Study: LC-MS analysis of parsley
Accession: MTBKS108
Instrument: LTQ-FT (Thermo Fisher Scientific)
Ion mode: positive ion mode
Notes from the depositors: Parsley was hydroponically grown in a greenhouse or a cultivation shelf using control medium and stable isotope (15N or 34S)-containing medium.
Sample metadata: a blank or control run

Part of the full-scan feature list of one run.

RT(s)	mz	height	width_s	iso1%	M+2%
1858	736.655	5.5e3	9	-	-
1862	581.568	7.9e3	20	-	-
1862	649.986	7.3e3	31	-	-
1865	581.558	6.4e3	11	-	-
1865	649.975	6.3e3	13	-	-
1865	613.866	5.0e3	11	-	-
1865	581.549	4.8e3	9	-	-
1865	690.596	4.6e3	22	-	-
1865	526.167	4.3e3	11	-	-
1867	287.221	6.4e3	108	-	-
1869	581.574	8.2e3	40	-	-
1869	649.993	6.5e3	34	-	-
1871	480.436	4.9e3	34	-	-
1874	581.593	8.6e3	13	-	-
1874	249.206	6.8e3	38	-	-
1874	650.014	6.7e3	18	-	-
1874	480.449	5.5e3	13	-	-
1878	581.558	6.1e3	9	-	-
1883	480.430	5.9e3	45	-	-
1885	526.188	6.1e3	36	-	-
1885	613.881	5.3e3	18	-	-
1894	613.872	4.6e3	9	-	-
1896	249.206	7.7e3	32	-	-
1896	650.012	5.5e3	14	-	-
1896	613.902	4.3e3	11	-	-
1901	581.584	7.4e3	27	-	-
1901	480.441	4.4e3	27	-	-
1905	480.423	4.5e3	29	-	-
1907	581.567	8.1e3	31	-	-
1907	526.181	7.7e3	18	-	-
1907	649.985	7.3e3	36	-	-
1907	480.428	6.3e3	29	-	-
1907	613.875	5.4e3	31	-	-
1907	736.644	5.2e3	20	-	-
1907	690.609	4.6e3	54	-	-
1907	552.491	4.4e3	38	-	-
1912	294.264	4.5e3	36	-	-
1914	249.206	7.0e3	16	-	-
1919	266.232	8.6e3	190	16	-
1919	526.183	6.1e3	18	-	-
1921	581.578	7.9e3	34	-	-
1928	294.264	4.2e3	13	-	-
1930	249.206	7.7e3	25	-	-
1930	526.190	7.2e3	27	-	-
1932	649.998	7.1e3	34	-	-
1932	480.436	5.5e3	29	-	-
1932	613.887	5.2e3	25	-	-
1932	736.661	5.0e3	36	-	-
1932	690.621	4.4e3	40	-	-
1932	552.501	4.2e3	31	-	-
1937	581.586	6.4e3	9	-	-
1937	392.287	5.8e3	61	-	-
1937	526.197	5.6e3	23	-	-
1937	256.175	4.7e3	20	-	-
1943	613.908	5.0e3	23	-	-
1943	1381.240	4.7e3	14	-	-
1946	526.213	5.3e3	9	-	-
1948	324.207	9.9e3	59	23	-
1950	249.206	7.1e3	25	-	-
1964	526.219	7.5e3	18	-	-
1964	650.031	6.5e3	20	-	-
1968	249.206	7.1e3	36	-	-
1968	736.681	4.6e3	36	-	-
1968	480.449	4.3e3	61	-	-
1971	526.201	7.3e3	14	-	-
1971	650.013	6.8e3	29	-	-
1971	690.636	4.9e3	29	-	-
1973	581.598	6.8e3	29	-	-
1973	526.209	5.7e3	29	-	-
1973	480.443	5.3e3	18	-	-
1973	613.909	4.5e3	34	-	-
1977	392.287	5.5e3	66	-	-
1989	581.580	6.8e3	20	-	-
1989	649.998	6.1e3	7	-	-
1989	736.659	4.6e3	14	-	-
1989	480.434	4.5e3	11	-	-
1993	199.988	4.8e3	39	-	-
1995	613.917	4.4e3	21	-	-
1998	650.029	5.3e3	16	-	-
2000	581.616	6.5e3	18	-	-
2000	736.709	4.3e3	27	-	-
2002	324.207	9.0e3	16	-	-
2005	294.264	4.4e3	37	-	-
2007	480.464	4.2e3	21	-	-
2011	581.587	7.7e3	28	-	-
2011	650.010	4.8e3	14	-	-
2016	324.207	1.0e4	12	26	-
2016	581.597	7.7e3	30	-	-
2016	287.221	5.6e3	73	-	-
2021	526.195	6.7e3	21	-	-
2021	650.001	6.5e3	12	-	-
2021	480.441	5.3e3	12	-	-
2021	613.889	5.0e3	23	-	-
2021	736.662	4.9e3	30	-	-
2021	690.623	4.6e3	12	-	-
2023	249.206	8.0e3	23	-	-
2023	690.652	4.6e3	53	-	-
2025	526.212	6.4e3	21	-	-
2025	480.455	5.0e3	30	-	-
2030	249.206	7.4e3	34	-	-
